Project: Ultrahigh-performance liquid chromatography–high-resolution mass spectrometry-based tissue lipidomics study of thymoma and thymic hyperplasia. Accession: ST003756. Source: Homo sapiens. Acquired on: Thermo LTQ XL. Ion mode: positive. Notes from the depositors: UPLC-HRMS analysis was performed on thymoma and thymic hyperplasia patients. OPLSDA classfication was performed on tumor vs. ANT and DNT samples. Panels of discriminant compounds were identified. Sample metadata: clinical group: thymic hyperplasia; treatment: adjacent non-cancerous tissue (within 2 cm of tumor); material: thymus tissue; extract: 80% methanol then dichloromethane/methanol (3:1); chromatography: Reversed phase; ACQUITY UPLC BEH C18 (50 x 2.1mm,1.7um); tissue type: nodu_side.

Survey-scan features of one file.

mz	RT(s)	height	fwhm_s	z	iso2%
786.433	531	3.6e4	12	-	-
786.758	531	3.3e4	11	-	-
786.242	531	2.2e4	5	-	-
688.527	531	1.8e4	12	-	-
198.157	531	1.3e4	33	-	-
1170.944	531	1.2e4	20	-	-
609.527	531	1.2e4	23	-	-
792.299	531	1.2e4	15	-	-
787.696	532	2.8e4	14	-	-
786.925	532	2.4e4	5	1	-
787.715	532	2.4e4	20	-	-
786.870	532	2.1e4	24	-	-
760.479	532	1.7e4	9	-	-
810.530	532	1.6e4	19	-	-
760.557	533	1.0e5	16	1	11
810.569	533	4.2e4	19	-	-
734.540	533	4.0e4	15	-	-
761.660	533	2.2e4	16	-	-
760.672	533	1.8e4	14	-	-
786.336	533	1.8e4	18	-	-
412.777	533	1.6e4	18	-	-
811.632	533	1.6e4	19	-	-
731.628	533	1.4e4	30	-	-
764.559	534	4.7e4	13	1	-
786.714	534	4.7e4	18	1	-
199.953	534	3.9e4	15	-	-
788.646	534	3.0e4	19	-	-
783.581	534	2.3e4	4	-	-
728.603	534	2.0e4	11	1	-
785.642	534	1.7e4	26	-	-
789.559	535	3.2e4	13	-	-
658.540	535	3.2e4	18	-	-
738.580	535	1.6e4	4	-	-
338.331	535	1.2e4	5	-	-
760.548	536	7.3e4	8	-	-
811.656	536	4.8e4	22	-	-
810.627	536	4.2e4	22	-	-
761.568	536	4.0e4	8	1	-
810.559	536	2.9e4	11	-	-
540.535	536	2.2e4	7	-	-
762.613	536	1.9e4	8	-	-
769.606	536	1.8e4	14	-	-
760.684	536	1.8e4	12	-	-
740.523	536	1.5e4	22	-	-
787.506	536	2.3e4	17	-	-
761.537	536	2.0e4	10	-	-
769.520	536	2.0e4	4	-	-
627.515	536	1.9e4	17	-	-
785.590	537	7.5e4	48	-	-
660.555	537	1.6e4	21	-	-
618.448	537	1.4e4	12	-	-
768.520	538	6.7e4	11	1	-
429.480	538	2.2e4	11	-	-
787.517	538	2.0e4	9	-	-
768.474	538	1.9e4	12	-	-
786.396	538	1.8e4	11	-	-
659.544	538	1.7e4	12	-	-
578.497	538	1.3e4	15	-	-
199.945	538	1.3e4	6	-	-
384.335	538	1.2e4	9	-	-
852.505	538	1.2e4	15	-	-
315.537	538	1.1e4	5	-	-
768.644	538	1.1e4	5	-	-
794.585	539	3.0e4	8	-	-
791.535	539	1.5e4	9	-	-
735.600	539	1.2e4	10	-	-
628.510	539	1.2e4	13	-	-
760.503	540	1.9e4	6	1	-
663.453	540	1.3e4	14	-	-
758.605	541	2.8e4	11	-	-
760.659	541	2.3e4	11	-	-
192.141	541	1.7e4	12	-	-
756.591	541	1.6e4	19	-	-
708.512	541	1.2e4	21	-	-
811.673	541	1.2e4	8	-	-
786.560	542	9.0e4	6	-	-
882.605	542	6.0e4	12	1	-
768.492	542	2.1e4	8	-	-
790.532	542	2.0e4	16	-	-
760.495	542	1.7e4	11	-	-
815.620	542	1.3e4	4	-	-
768.461	542	1.2e4	12	-	-
760.708	542	1.1e4	10	-	-
798.625	543	2.8e4	14	-	-
768.621	543	2.1e4	14	1	-
769.518	543	1.9e4	6	-	-
787.720	543	1.6e4	29	-	-
577.485	543	1.5e4	16	-	-
778.576	543	1.8e4	13	-	-
782.605	543	1.7e4	24	-	-
863.633	543	1.2e4	21	-	-
797.640	544	1.8e4	8	-	-
627.506	544	1.6e4	13	-	-
795.589	544	1.4e4	7	-	-
818.603	544	1.1e4	26	-	-
760.629	545	5.8e4	11	-	-
760.696	546	1.3e4	11	-	-
761.524	546	1.1e4	15	-	-
748.528	546	1.1e4	20	-	-
429.472	547	1.4e4	4	-	-
